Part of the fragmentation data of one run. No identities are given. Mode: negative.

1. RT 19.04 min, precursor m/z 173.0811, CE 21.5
masses = [59.0123, 99.9244, 100.9319, 111.0802, 115.9193, 116.9271, 129.0539, 129.0909, 129.8783, 155.0707, 173.0810]
heights = [3, 10, 4, 58, 9, 14, 4, 4, 9, 3, 100]

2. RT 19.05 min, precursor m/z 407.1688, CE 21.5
masses = [51.0609, 60.0547, 79.9963, 112.9843, 243.2789]
heights = [6, 7, 6, 100, 7]

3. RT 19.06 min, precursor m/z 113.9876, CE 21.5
masses = [57.0332, 59.0487, 68.9943, 69.9976, 70.0282, 83.9864, 97.9298, 113.9876]
heights = [3, 2, 100, 93, 2, 2, 25, 21]

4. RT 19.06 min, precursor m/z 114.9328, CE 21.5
masses = [68.9943, 88.0067, 97.9300, 99.9244, 114.9328]
heights = [12, 1, 12, 63, 100]

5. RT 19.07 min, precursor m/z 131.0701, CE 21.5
masses = [85.0644, 87.0437, 98.9380, 99.9243, 113.9250, 131.0700]
heights = [9, 28, 7, 45, 100, 21]

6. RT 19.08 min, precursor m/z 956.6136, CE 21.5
masses = [100.9323, 115.9194, 116.9272, 158.9746, 342.2913, 392.3603, 636.7758]
heights = [15, 42, 2, 100, 1, 1, 1]

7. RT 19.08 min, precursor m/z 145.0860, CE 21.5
masses = [83.0488, 99.0802, 99.9243, 100.9322, 101.0593, 101.9324, 115.9194, 116.9195, 116.9273, 145.0860]
heights = [3, 1, 5, 40, 3, 4, 100, 11, 4, 2]

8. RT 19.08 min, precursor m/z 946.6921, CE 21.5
masses = [80.9496, 195.7659, 247.9009, 269.2486, 279.2330, 465.1397, 466.2929, 507.9570, 532.4476, 644.3372, 728.3281, 728.5244, 830.3395]
heights = [6, 2, 2, 13, 52, 2, 4, 2, 2, 2, 2, 100, 2]

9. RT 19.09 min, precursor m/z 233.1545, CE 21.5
masses = [69.0567, 188.9434, 200.9386, 201.9390, 233.1540]
heights = [1, 2, 1, 1, 100]

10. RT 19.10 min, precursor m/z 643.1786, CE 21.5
masses = [62.0641, 69.9857, 70.9003, 70.9046, 71.0739, 100.9322, 112.9842, 115.9194, 158.9097, 158.9744, 306.2768, 405.4828]
heights = [2, 2, 4, 13, 3, 20, 9, 46, 3, 100, 3, 3]

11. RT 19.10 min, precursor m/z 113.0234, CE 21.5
masses = [59.0487, 68.9722, 68.9943]
heights = [1, 5, 100]

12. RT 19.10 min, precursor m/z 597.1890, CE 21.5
masses = [77.8840, 100.9324, 101.0431, 112.9843, 115.9193, 158.9745, 184.9518, 420.0674]
heights = [3, 17, 3, 14, 52, 100, 4, 4]

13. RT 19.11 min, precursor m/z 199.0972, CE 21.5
masses = [96.9248, 97.9301, 108.9256, 155.1072, 156.8939, 166.8898, 199.0970]
heights = [32, 16, 15, 71, 51, 40, 100]

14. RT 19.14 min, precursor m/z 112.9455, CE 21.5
masses = [59.0488, 68.9943]
heights = [1, 100]

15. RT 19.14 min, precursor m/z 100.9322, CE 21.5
masses = [99.9244, 100.9012, 100.9246, 100.9322]
heights = [27, 1, 30, 100]

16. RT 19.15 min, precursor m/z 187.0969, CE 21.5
masses = [59.0123, 59.0357, 99.9240, 100.9321, 113.9252, 115.9193, 125.0959, 126.0993, 141.8811, 142.8967, 143.0705, 143.8980, 158.8922, 159.8929, 169.0865, 187.0969]
heights = [2, 2, 2, 2, 2, 3, 49, 2, 1, 10, 2, 11, 15, 19, 3, 100]

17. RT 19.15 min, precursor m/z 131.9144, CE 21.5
masses = [99.9244, 100.9323, 115.9194]
heights = [8, 6, 100]

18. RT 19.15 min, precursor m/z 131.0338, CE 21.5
masses = [59.0121, 69.0423, 69.0465, 85.0643, 87.0437, 98.9379, 99.9243, 113.9250, 131.0338]
heights = [4, 100, 18, 10, 36, 7, 41, 94, 20]

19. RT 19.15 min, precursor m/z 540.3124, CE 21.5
masses = [99.9244, 100.9322, 115.9194, 144.9225, 203.7995, 495.3155]
heights = [95, 14, 40, 69, 10, 100]

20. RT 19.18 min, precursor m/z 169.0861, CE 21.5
masses = [55.0174, 63.0770, 66.0366, 71.0486, 93.9952, 97.0644, 125.0594, 125.0959, 169.0861]
heights = [5, 4, 4, 7, 4, 6, 11, 100, 37]

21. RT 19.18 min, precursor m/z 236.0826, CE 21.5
masses = [91.9297, 103.9188, 133.9777, 135.9928, 174.0087, 176.0244, 178.0401, 190.9273, 204.9397, 236.0829]
heights = [20, 21, 7, 9, 23, 79, 100, 10, 13, 37]

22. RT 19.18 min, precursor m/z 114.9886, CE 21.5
masses = [63.9186, 68.9942, 96.9633, 97.9298, 98.0233, 99.9244, 102.0351, 114.9883]
heights = [1, 18, 1, 14, 2, 100, 1, 1]

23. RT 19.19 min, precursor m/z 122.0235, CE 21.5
masses = [70.9936, 94.0285, 95.0238, 122.0233]
heights = [38, 37, 8, 100]

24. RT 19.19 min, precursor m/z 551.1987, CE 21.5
masses = [68.9942, 112.9842, 152.9320, 234.0556, 426.3412]
heights = [10, 100, 2, 4, 3]

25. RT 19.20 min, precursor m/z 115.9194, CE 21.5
masses = [97.9299, 99.9244, 115.9194]
heights = [1, 11, 100]

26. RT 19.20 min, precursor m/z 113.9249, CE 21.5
masses = [68.9943, 69.9976, 71.0219, 75.1100, 81.9575, 97.9299, 113.9249]
heights = [53, 48, 5, 1, 1, 12, 100]

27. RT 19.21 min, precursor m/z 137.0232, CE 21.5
masses = [72.9556, 93.0332, 108.0206, 137.0234]
heights = [10, 96, 13, 100]

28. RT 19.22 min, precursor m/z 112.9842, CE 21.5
masses = [59.0488, 68.9943, 112.9842]
heights = [1, 100, 10]

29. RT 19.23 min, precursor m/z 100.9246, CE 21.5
masses = [83.9293, 100.9246]
heights = [2, 100]

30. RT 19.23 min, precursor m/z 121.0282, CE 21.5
masses = [63.9429, 94.0285, 121.0282]
heights = [1, 3, 100]

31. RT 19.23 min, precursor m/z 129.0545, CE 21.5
masses = [85.0279, 99.9243, 129.0545]
heights = [100, 61, 67]

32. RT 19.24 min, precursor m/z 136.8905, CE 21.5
masses = [93.0331, 136.8906]
heights = [23, 100]

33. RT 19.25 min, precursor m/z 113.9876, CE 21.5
masses = [56.9005, 57.0330, 59.0486, 68.9943, 69.9976, 95.9037, 97.9299, 113.9876]
heights = [2, 3, 3, 100, 95, 2, 21, 17]

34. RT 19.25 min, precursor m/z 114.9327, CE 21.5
masses = [68.9943, 71.0124, 84.9637, 97.9300, 98.0235, 99.9243, 114.9327]
heights = [21, 2, 1, 11, 2, 67, 100]

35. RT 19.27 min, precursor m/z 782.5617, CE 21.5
masses = [64.9577, 88.9919, 97.0566, 100.9322, 115.9194, 149.9811, 158.9744, 168.9963, 279.3451, 524.6776, 568.4927, 699.6190, 726.8230, 732.5989]
heights = [2, 2, 2, 18, 39, 2, 100, 2, 2, 2, 3, 3, 2, 2]

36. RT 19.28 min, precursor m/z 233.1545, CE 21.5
masses = [83.0481, 91.0263, 146.1242, 159.0651, 188.9414, 233.1541]
heights = [1, 1, 1, 1, 2, 100]

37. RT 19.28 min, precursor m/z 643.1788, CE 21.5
masses = [68.9710, 68.9752, 79.0407, 99.9245, 100.9322, 115.9193, 141.1054, 154.0553, 158.9744, 172.9758]
heights = [29, 16, 2, 2, 20, 49, 2, 2, 100, 2]

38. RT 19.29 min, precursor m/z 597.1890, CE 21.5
masses = [68.9943, 79.0260, 100.9321, 112.9842, 115.9193, 158.9744, 161.9329, 386.9778]
heights = [2, 2, 15, 15, 49, 100, 2, 2]

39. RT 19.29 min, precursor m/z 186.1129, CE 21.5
masses = [70.9030, 70.9069, 86.0154, 125.0959, 142.0950, 142.8972, 158.8922, 161.1405, 177.2233, 186.1127]
heights = [12, 3, 2, 63, 2, 10, 18, 2, 2, 100]

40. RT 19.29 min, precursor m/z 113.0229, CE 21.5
masses = [59.0488, 68.9942]
heights = [1, 100]

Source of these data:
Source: Solanum lycopersicum
MS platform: Thermo Q Exactive Plus Orbitrap
Strain: Moneymaker
Material: roots
Treatment: hypoxia (48 h waterlogging)
Extract: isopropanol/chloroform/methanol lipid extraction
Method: C30 reversed phase, negative mode
Sample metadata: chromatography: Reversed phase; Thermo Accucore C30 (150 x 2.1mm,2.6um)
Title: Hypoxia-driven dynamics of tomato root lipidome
